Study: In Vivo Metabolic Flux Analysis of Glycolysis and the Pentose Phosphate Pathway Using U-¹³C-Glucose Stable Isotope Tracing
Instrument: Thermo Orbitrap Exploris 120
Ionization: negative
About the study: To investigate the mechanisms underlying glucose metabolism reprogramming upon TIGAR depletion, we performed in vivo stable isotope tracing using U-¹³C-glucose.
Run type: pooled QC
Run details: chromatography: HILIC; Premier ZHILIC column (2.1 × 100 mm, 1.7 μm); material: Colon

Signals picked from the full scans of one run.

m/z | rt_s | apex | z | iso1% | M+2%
239.015 | 331 | 2.8e4 | - | - | -
260.971 | 331 | 2.7e4 | - | - | -
270.968 | 331 | 2.1e5 | - | - | -
154.947 | 331 | 1.8e5 | - | - | -
272.883 | 331 | 1.8e5 | - | - | -
156.960 | 331 | 1.4e5 | - | - | -
166.984 | 331 | 9.4e4 | - | - | -
160.962 | 331 | 6.3e4 | - | - | -
192.991 | 331 | 5.4e4 | - | - | -
311.015 | 331 | 4.1e4 | - | - | -
273.883 | 331 | 3.9e4 | - | - | -
240.871 | 331 | 3.5e4 | - | - | -
258.939 | 331 | 3.1e4 | - | - | -
160.025 | 332 | 1.7e5 | - | - | -
196.903 | 332 | 1.0e5 | - | - | -
259.130 | 332 | 8.7e4 | - | - | -
236.953 | 332 | 8.6e4 | - | - | -
201.017 | 332 | 5.8e4 | - | - | -
178.072 | 332 | 3.9e4 | - | - | -
184.038 | 332 | 3.6e4 | - | - | -
288.977 | 332 | 3.2e4 | - | - | -
252.957 | 332 | 3.2e4 | - | - | -
239.034 | 332 | 3.0e4 | - | - | -
157.062 | 332 | 2.8e4 | - | - | -
326.943 | 332 | 8.5e4 | - | - | -
196.037 | 332 | 7.0e4 | - | - | -
292.916 | 332 | 5.4e4 | - | - | -
236.988 | 332 | 4.8e4 | - | - | -
171.041 | 332 | 4.0e4 | - | - | -
304.115 | 332 | 3.7e4 | - | - | -
347.003 | 332 | 3.2e4 | - | - | -
216.854 | 333 | 8.9e4 | - | - | -
170.939 | 333 | 7.8e4 | - | - | -
152.996 | 333 | 6.1e4 | - | - | -
173.955 | 333 | 5.1e4 | - | - | -
328.005 | 333 | 4.6e4 | - | - | -
234.955 | 333 | 4.5e4 | - | - | -
239.003 | 333 | 4.4e4 | - | - | -
200.955 | 333 | 4.4e4 | - | - | -
154.944 | 333 | 3.8e4 | - | - | -
